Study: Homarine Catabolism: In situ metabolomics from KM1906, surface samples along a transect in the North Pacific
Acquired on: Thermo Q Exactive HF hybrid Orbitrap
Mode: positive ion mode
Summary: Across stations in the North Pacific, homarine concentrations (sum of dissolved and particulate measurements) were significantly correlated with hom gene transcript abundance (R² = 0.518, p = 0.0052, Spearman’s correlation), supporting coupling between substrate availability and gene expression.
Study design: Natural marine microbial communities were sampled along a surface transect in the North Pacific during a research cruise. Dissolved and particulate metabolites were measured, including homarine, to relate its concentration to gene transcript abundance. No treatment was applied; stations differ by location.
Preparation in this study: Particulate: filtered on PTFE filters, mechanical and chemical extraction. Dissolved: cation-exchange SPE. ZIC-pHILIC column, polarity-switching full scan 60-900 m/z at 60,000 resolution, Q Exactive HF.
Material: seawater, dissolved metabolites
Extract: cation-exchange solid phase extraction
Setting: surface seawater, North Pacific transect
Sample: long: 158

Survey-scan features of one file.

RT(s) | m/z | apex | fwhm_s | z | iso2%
796 | 274.910 | 4.2e4 | 62 | - | -
796 | 274.937 | 2.5e4 | 18 | - | -
796 | 208.935 | 1.7e4 | 65 | - | -
797 | 402.884 | 3.3e4 | 27 | - | -
797 | 77.039 | 3.0e4 | 4 | - | -
797 | 314.147 | 1.7e4 | 17 | - | -
797 | 230.248 | 1.5e4 | 37 | - | -
798 | 73.077 | 1.5e4 | 26 | - | -
799 | 296.918 | 2.8e4 | 15 | - | -
800 | 420.332 | 1.8e4 | 60 | - | -
800 | 212.033 | 1.7e4 | 66 | - | -
801 | 77.039 | 2.8e4 | 5 | - | -
801 | 299.943 | 2.1e4 | 15 | - | -
801 | 151.112 | 1.6e4 | 53 | - | -
802 | 322.910 | 7.6e4 | 74 | 1 | -
802 | 186.944 | 5.7e4 | 77 | - | -
802 | 250.892 | 2.0e4 | 74 | - | -
802 | 170.154 | 1.7e4 | 89 | - | -
803 | 480.862 | 1.7e4 | 41 | - | -
803 | 343.154 | 1.5e4 | 9 | - | -
803 | 197.009 | 1.5e4 | 10 | - | -
804 | 226.937 | 1.9e4 | 71 | - | -
804 | 374.904 | 1.9e4 | 75 | - | -
804 | 334.945 | 1.6e4 | 30 | - | -
805 | 260.981 | 1.6e4 | 14 | - | -
807 | 321.914 | 2.2e4 | 55 | - | -
807 | 89.035 | 1.6e4 | 60 | - | -
809 | 136.950 | 4.4e4 | 73 | - | -
809 | 227.257 | 1.9e4 | 74 | - | -
809 | 211.097 | 1.7e4 | 23 | - | -
809 | 304.248 | 1.6e4 | 59 | - | -
810 | 478.866 | 4.6e4 | 75 | - | -
811 | 417.050 | 1.6e4 | 28 | - | -
811 | 182.027 | 1.5e4 | 16 | - | -
812 | 120.973 | 4.9e4 | 74 | - | -
813 | 222.965 | 3.9e4 | 22 | - | -
813 | 244.947 | 2.2e4 | 23 | - | -
813 | 344.893 | 2.1e4 | 68 | - | -
813 | 311.945 | 1.6e4 | 14 | - | -
814 | 304.937 | 1.7e4 | 35 | - | -
815 | 92.071 | 1.7e4 | 19 | - | -
815 | 318.899 | 1.6e4 | 25 | - | -
816 | 475.894 | 2.4e4 | 51 | - | -
816 | 340.349 | 1.7e4 | 47 | - | -
817 | 200.983 | 4.5e4 | 23 | - | -
817 | 113.060 | 1.9e4 | 32 | - | -
817 | 239.128 | 1.8e4 | 42 | - | -
817 | 234.134 | 1.7e4 | 52 | - | -
818 | 399.891 | 4.7e4 | 70 | - | -
818 | 422.870 | 4.2e4 | 62 | - | -
818 | 469.939 | 3.0e4 | 99 | - | -
818 | 479.864 | 2.5e4 | 65 | - | -
818 | 106.972 | 2.3e4 | 18 | - | -
818 | 457.880 | 2.3e4 | 66 | - | -
818 | 354.051 | 1.7e4 | 11 | - | -
818 | 375.938 | 3.0e4 | 37 | - | -
819 | 141.051 | 6.5e4 | 202 | - | -
819 | 380.900 | 1.7e4 | 26 | - | -
819 | 128.093 | 1.7e4 | 23 | - | -
819 | 186.953 | 1.6e4 | 64 | - | -
819 | 179.011 | 1.6e4 | 9 | - | -
820 | 391.961 | 6.3e4 | 98 | - | -
820 | 240.919 | 5.8e4 | 71 | - | -
820 | 244.933 | 1.9e4 | 53 | - | -
820 | 390.965 | 1.8e4 | 103 | - | -
821 | 474.894 | 5.9e4 | 96 | - | -
821 | 382.877 | 4.7e4 | 75 | - | -
821 | 456.883 | 2.6e4 | 53 | - | -
821 | 261.144 | 1.6e4 | 18 | - | -
822 | 440.907 | 1.5e4 | 57 | - | -
824 | 397.916 | 3.0e4 | 67 | - | -
824 | 164.930 | 2.6e4 | 63 | - | -
824 | 482.837 | 2.2e4 | 60 | - | -
824 | 358.202 | 1.6e4 | 122 | - | -
824 | 214.906 | 1.5e4 | 26 | - | -
825 | 392.960 | 1.9e4 | 59 | - | -
825 | 552.872 | 1.9e4 | 74 | - | -
826 | 304.900 | 3.1e4 | 46 | - | -
826 | 395.920 | 3.0e4 | 67 | - | -
826 | 502.881 | 1.8e4 | 52 | - | -
826 | 360.180 | 1.5e4 | 14 | - | -
827 | 106.066 | 2.8e4 | 22 | - | -
827 | 127.062 | 1.5e4 | 7 | - | -
828 | 85.051 | 6.2e4 | 7 | - | -
828 | 96.056 | 5.9e4 | 14 | - | -
828 | 120.056 | 5.2e4 | 15 | - | -
828 | 107.061 | 4.3e4 | 4 | - | -
828 | 123.056 | 4.2e4 | 12 | - | -
828 | 77.039 | 4.1e4 | 53 | - | -
828 | 159.022 | 3.8e4 | 6 | - | -
828 | 69.045 | 3.5e4 | 21 | - | -
828 | 86.097 | 3.1e4 | 14 | - | -
828 | 97.051 | 2.7e4 | 4 | - | -
828 | 333.056 | 1.9e4 | 20 | - | -
828 | 135.067 | 1.8e4 | 23 | - | -
828 | 122.060 | 1.8e4 | 8 | - | -
828 | 105.070 | 1.8e4 | 27 | - | -
828 | 213.077 | 1.6e4 | 17 | - | -
829 | 96.045 | 5.5e4 | 21 | - | -
829 | 84.056 | 3.1e4 | 22 | - | -
829 | 137.057 | 3.1e4 | 7 | - | -
829 | 418.895 | 1.9e4 | 26 | - | -
829 | 144.081 | 1.9e4 | 24 | - | -
829 | 197.009 | 1.6e4 | 18 | - | -
829 | 314.147 | 1.6e4 | 26 | - | -
830 | 142.948 | 3.9e4 | 54 | - | -
830 | 351.938 | 2.4e4 | 45 | - | -
830 | 98.061 | 1.7e4 | 27 | - | -
830 | 112.087 | 1.7e4 | 23 | - | -
831 | 324.077 | 4.8e4 | 45 | - | -
831 | 113.046 | 2.8e4 | 6 | - | -
831 | 101.080 | 1.9e4 | 37 | - | -
831 | 140.082 | 1.7e4 | 110 | - | -
831 | 113.071 | 1.7e4 | 68 | - | -
831 | 125.082 | 1.7e4 | 14 | - | -
831 | 82.014 | 1.7e4 | 21 | - | -
831 | 105.034 | 1.5e4 | 148 | - | -
832 | 140.143 | 1.7e4 | 6 | - | -
833 | 70.041 | 2.1e4 | 26 | - | -
833 | 73.040 | 1.9e4 | 20 | - | -
833 | 88.088 | 1.7e4 | 17 | - | -
833 | 256.166 | 1.6e4 | 7 | - | -
833 | 96.053 | 1.6e4 | 56 | - | -
834 | 369.135 | 2.0e4 | 55 | - | -
835 | 348.050 | 2.5e4 | 14 | - | -
835 | 128.107 | 2.1e4 | 33 | - | -
835 | 84.058 | 2.0e4 | 41 | - | -
835 | 241.004 | 1.5e4 | 23 | - | -
835 | 462.147 | 1.5e4 | 49 | - | -
835 | 342.107 | 1.5e4 | 38 | - | -
836 | 284.921 | 2.2e4 | 14 | - | -
836 | 261.144 | 2.0e4 | 37 | - | -
836 | 194.988 | 1.9e4 | 27 | - | -
836 | 374.912 | 1.7e4 | 7 | - | -
837 | 542.915 | 3.5e4 | 16 | - | -
837 | 84.081 | 2.1e4 | 27 | - | -
837 | 227.252 | 1.9e4 | 21 | - | -
837 | 179.064 | 1.6e4 | 47 | - | -
838 | 308.939 | 6.9e4 | 20 | - | -
838 | 286.957 | 6.0e4 | 18 | - | -
838 | 364.028 | 5.6e4 | 14 | - | -
838 | 309.973 | 5.1e4 | 19 | - | -
838 | 321.967 | 4.8e4 | 18 | - | -
838 | 465.986 | 4.2e4 | 10 | - | -
838 | 448.959 | 3.0e4 | 11 | - | -
838 | 362.994 | 2.8e4 | 16 | - | -
838 | 414.930 | 2.8e4 | 16 | - | -
838 | 329.018 | 2.3e4 | 16 | - | -
838 | 151.112 | 2.0e4 | 119 | - | -
838 | 357.099 | 2.0e4 | 25 | - | -
838 | 246.005 | 1.8e4 | 15 | - | -
838 | 442.912 | 1.7e4 | 12 | - | -
838 | 175.054 | 1.6e4 | 34 | - | -
839 | 112.095 | 1.9e4 | 161 | - | -
839 | 352.929 | 1.6e4 | 13 | - | -
840 | 387.939 | 5.0e4 | 12 | - | -
840 | 494.017 | 2.0e4 | 10 | - | -
840 | 323.001 | 1.7e4 | 15 | - | -
841 | 270.041 | 4.9e4 | 16 | - | -
841 | 364.935 | 3.2e4 | 19 | - | -
841 | 602.881 | 3.2e4 | 15 | - | -
841 | 642.874 | 1.8e4 | 21 | - | -
841 | 444.004 | 1.6e4 | 10 | - | -
842 | 467.120 | 2.2e4 | 68 | - | -
843 | 318.939 | 3.6e4 | 21 | - | -
843 | 262.939 | 3.5e4 | 17 | - | -
843 | 305.990 | 2.7e4 | 16 | - | -
843 | 313.984 | 2.7e4 | 49 | - | -
843 | 227.248 | 1.9e4 | 48 | - | -
843 | 130.061 | 1.8e4 | 7 | - | -
843 | 354.051 | 1.7e4 | 20 | - | -
843 | 420.930 | 1.7e4 | 21 | - | -
843 | 128.082 | 1.7e4 | 136 | - | -
843 | 88.088 | 1.6e4 | 22 | - | -
844 | 524.905 | 3.7e4 | 15 | - | -
844 | 128.144 | 1.9e4 | 135 | - | -
844 | 330.947 | 1.7e4 | 13 | - | -
844 | 116.053 | 1.5e4 | 106 | - | -
844 | 136.076 | 1.5e4 | 20 | - | -
845 | 124.051 | 3.0e4 | 38 | - | -
845 | 155.107 | 1.9e4 | 92 | - | -
845 | 420.332 | 1.9e4 | 47 | - | -
845 | 318.028 | 1.8e4 | 77 | - | -
845 | 416.374 | 1.6e4 | 35 | - | -
845 | 365.106 | 1.6e4 | 21 | - | -
845 | 127.062 | 1.5e4 | 11 | - | -
846 | 473.898 | 1.7e4 | 21 | - | -
847 | 127.087 | 1.8e4 | 12 | - | -
847 | 166.050 | 1.6e4 | 68 | - | -
847 | 208.935 | 1.5e4 | 22 | - | -
848 | 479.864 | 1.6e4 | 19 | - | -
848 | 370.982 | 1.5e4 | 10 | - | -
850 | 198.950 | 1.6e4 | 6 | - | -
852 | 220.926 | 3.2e4 | 20 | - | -
852 | 297.960 | 1.7e4 | 9 | - | -
853 | 374.904 | 1.8e4 | 13 | - | -
853 | 279.903 | 1.7e4 | 13 | - | -
853 | 140.126 | 1.6e4 | 70 | - | -
853 | 440.907 | 1.6e4 | 14 | - | -
854 | 134.967 | 5.6e4 | 12 | - | -
